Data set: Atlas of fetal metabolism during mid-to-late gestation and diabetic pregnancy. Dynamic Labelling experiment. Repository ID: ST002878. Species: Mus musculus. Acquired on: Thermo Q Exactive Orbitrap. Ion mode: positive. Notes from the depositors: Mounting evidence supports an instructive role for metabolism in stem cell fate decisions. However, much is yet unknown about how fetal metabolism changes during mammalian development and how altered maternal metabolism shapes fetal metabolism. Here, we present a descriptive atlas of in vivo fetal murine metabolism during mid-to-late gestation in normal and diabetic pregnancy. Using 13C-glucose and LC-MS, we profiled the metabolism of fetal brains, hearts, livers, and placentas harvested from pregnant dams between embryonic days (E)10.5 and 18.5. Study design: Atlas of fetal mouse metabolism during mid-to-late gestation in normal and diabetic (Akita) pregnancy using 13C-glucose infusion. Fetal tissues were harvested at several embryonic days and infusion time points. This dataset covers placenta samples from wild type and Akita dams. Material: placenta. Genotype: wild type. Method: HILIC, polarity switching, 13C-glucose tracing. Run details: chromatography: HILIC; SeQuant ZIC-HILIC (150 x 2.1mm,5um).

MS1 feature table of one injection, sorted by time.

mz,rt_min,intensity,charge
268.051,8.88,5.2e3,-
162.997,8.88,4.4e3,-
97.029,8.94,3.3e4,-
730.235,8.94,2.2e4,1
543.130,8.94,1.9e4,-
738.243,8.94,1.5e4,1
265.007,8.94,1.3e4,-
505.174,8.94,6.0e3,-
211.067,8.94,4.0e3,-
422.035,8.99,6.4e4,-
611.024,8.99,5.8e4,1
144.982,8.99,5.0e4,-
146.980,8.99,2.2e4,-
567.060,8.99,1.8e4,-
274.973,8.99,1.6e4,-
730.983,8.99,1.3e4,-
292.981,8.99,1.1e4,-
307.032,8.99,1.1e4,-
590.107,8.99,1.0e4,-
626.998,8.99,9.6e3,-
605.016,8.99,8.5e3,-
201.098,8.99,7.9e3,-
121.966,8.99,7.2e3,-
232.040,8.99,5.6e3,-
330.072,8.99,5.3e3,-
125.060,8.99,3.8e3,-
706.224,9.05,8.1e4,-
205.118,9.05,6.4e4,-
705.937,9.05,5.8e4,-
706.367,9.05,5.5e4,-
209.068,9.05,3.9e4,-
988.112,9.05,3.7e4,-
706.511,9.05,3.4e4,-
618.448,9.05,3.3e4,-
102.128,9.05,3.0e4,-
988.312,9.05,2.9e4,-
988.512,9.05,2.8e4,-
471.058,9.05,2.8e4,-
705.794,9.05,2.7e4,1
823.592,9.05,2.6e4,2
134.045,9.05,2.5e4,-
987.910,9.05,2.5e4,1
633.006,9.05,2.5e4,-
823.425,9.05,2.0e4,3
618.573,9.05,2.0e4,-
298.052,9.05,1.9e4,-
706.653,9.05,1.9e4,-
465.049,9.05,1.9e4,-
988.713,9.05,1.8e4,-
823.927,9.05,1.6e4,-
199.032,9.05,1.5e4,-
493.040,9.05,1.0e4,-
483.013,9.05,1.0e4,-
319.160,9.05,6.5e3,-
880.033,9.05,4.7e3,-
87.056,9.05,3.8e3,-
706.081,9.11,7.3e4,-
445.163,9.11,3.9e4,1
617.696,9.11,2.8e4,1
538.081,9.11,1.8e4,-
289.161,9.11,1.3e4,-
492.240,9.11,1.2e4,-
987.710,9.11,9.2e3,-
461.137,9.11,6.9e3,-
238.179,9.11,5.7e3,-
327.930,9.11,3.5e3,-
386.046,9.17,7.5e4,-
186.912,9.17,5.2e4,-
226.904,9.17,2.7e4,-
408.028,9.17,2.6e4,-
145.097,9.17,1.2e4,-
527.986,9.17,9.1e3,-
306.870,9.17,8.6e3,-
506.005,9.17,8.0e3,-
242.878,9.17,7.7e3,-
204.922,9.17,7.1e3,-
247.964,9.17,5.3e3,-
101.071,9.17,4.4e3,-
283.018,9.23,7.0e4,1
127.039,9.23,4.5e4,-
98.984,9.23,4.2e4,-
243.073,9.23,4.2e4,-
305.000,9.23,3.4e4,-
225.015,9.23,3.3e4,-
207.005,9.23,1.8e4,-
265.055,9.23,1.1e4,-
326.982,9.23,7.7e3,-
140.010,9.23,6.6e3,-
99.044,9.23,5.5e3,-
298.992,9.23,4.7e3,-
314.178,9.23,4.4e3,-
163.039,9.23,4.0e3,-
175.082,9.28,7.6e4,-
112.108,9.28,1.7e4,-
595.930,9.34,1.4e4,-
309.164,9.34,1.4e4,-
671.923,9.34,1.2e4,-
545.957,9.34,1.1e4,-
375.113,9.34,1.0e4,-
333.057,9.34,7.3e3,-
